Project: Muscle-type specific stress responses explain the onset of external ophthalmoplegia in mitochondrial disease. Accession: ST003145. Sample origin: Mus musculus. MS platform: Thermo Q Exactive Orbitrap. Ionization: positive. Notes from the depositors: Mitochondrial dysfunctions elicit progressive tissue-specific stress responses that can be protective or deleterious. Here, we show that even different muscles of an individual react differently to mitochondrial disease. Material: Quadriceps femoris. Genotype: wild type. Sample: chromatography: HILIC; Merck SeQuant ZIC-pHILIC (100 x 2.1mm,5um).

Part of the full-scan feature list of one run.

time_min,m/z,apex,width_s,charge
3.74,303.145,7.1e5,5,-
3.74,119.061,7.0e5,6,-
3.74,131.082,6.6e5,8,-
3.74,178.159,6.6e5,7,-
3.74,297.154,6.2e5,6,-
3.74,327.381,6.2e5,5,-
3.74,169.097,6.2e5,10,-
3.74,180.102,5.7e5,7,-
3.74,118.123,5.5e5,6,-
3.74,138.091,5.3e5,5,-
3.74,150.058,5.2e5,5,-
3.74,204.123,4.9e5,8,-
3.74,135.092,4.5e5,5,-
3.74,140.107,4.5e5,9,-
3.74,58.065,4.2e5,8,-
3.74,136.039,4.2e5,7,-
3.74,548.201,4.0e5,6,-
3.74,152.071,3.9e5,8,-
3.74,196.095,3.2e5,20,-
3.74,156.138,3.2e5,12,-
3.74,293.158,2.7e5,8,-
3.75,158.154,2.0e6,7,-
3.75,116.107,1.4e6,6,-
3.75,124.076,7.3e5,6,-
3.75,229.116,7.3e5,7,-
3.75,127.087,6.6e5,7,-
3.75,167.093,4.8e5,6,-
3.75,97.076,4.2e5,8,-
3.75,113.071,3.5e5,9,-
3.75,140.071,2.9e5,10,-
3.75,143.082,2.9e5,19,-
3.77,70.042,2.5e6,5,-
3.77,209.102,2.4e6,7,-
3.77,60.045,1.2e6,6,-
3.77,226.129,7.2e5,7,-
3.77,149.082,6.9e5,3,-
3.77,443.211,4.7e5,8,-
3.77,297.145,3.1e5,3,-
3.77,140.143,2.3e5,10,-
3.79,207.134,1.9e6,6,-
3.79,318.900,1.7e6,74,-
3.79,166.086,1.5e6,8,-
3.79,332.331,1.0e6,16,-
3.79,526.883,5.3e5,33,-
3.79,270.316,5.2e5,19,-
3.79,208.939,4.0e5,70,-
3.79,188.201,4.0e5,9,-
3.79,104.008,3.7e5,70,-
3.79,174.149,3.1e5,7,-
3.79,146.027,2.8e5,5,-
3.79,275.197,2.6e5,3,-
3.81,380.900,9.6e5,75,-
3.81,428.373,8.3e5,13,-
3.81,402.882,7.4e5,74,-
3.81,142.072,7.1e5,6,-
3.81,140.082,6.2e5,9,-
3.81,464.883,4.6e5,36,-
3.81,320.243,4.2e5,20,-
3.81,176.092,3.6e5,7,-
3.81,271.074,3.5e5,6,-
3.81,159.014,3.3e5,6,-
3.81,216.142,2.7e5,5,-
3.81,363.239,2.6e5,6,-
3.81,108.044,1.5e5,7,-
3.83,126.055,1.1e6,9,-
3.83,424.864,2.9e5,32,-
3.85,149.071,6.2e5,7,-
3.85,208.133,4.9e5,7,-
3.85,124.039,4.3e5,6,-
3.85,610.864,1.5e5,21,-
3.87,106.086,2.1e6,5,1
3.87,212.936,1.4e6,78,-
3.87,171.149,7.9e5,32,-
3.87,274.936,7.3e5,80,-
3.87,231.079,5.7e5,8,1
3.87,168.066,5.1e5,8,-
3.87,178.045,4.7e5,7,-
3.87,247.129,3.3e5,8,-
3.87,273.167,3.3e5,75,-
3.87,158.081,2.8e5,9,-
3.87,195.077,2.5e5,34,-
3.87,178.053,2.3e5,7,-
3.87,157.086,2.0e5,6,-
3.87,193.134,1.7e5,59,-
3.87,262.027,1.6e5,6,-
3.87,199.108,1.4e5,11,-
3.89,116.071,1.9e6,7,1
3.89,174.113,9.8e5,9,1
3.89,156.102,8.7e5,9,-
3.89,128.949,3.7e5,15,-
3.89,128.959,3.6e5,37,-
3.89,187.108,3.3e5,9,-
3.89,430.389,3.3e5,16,-
3.89,138.055,3.0e5,8,-
3.89,170.081,2.9e5,8,-
3.89,139.075,2.7e5,11,-
3.89,141.004,2.0e5,7,-
3.89,209.154,1.5e5,28,-
3.89,329.005,1.5e5,73,-
3.91,340.882,1.9e6,36,1
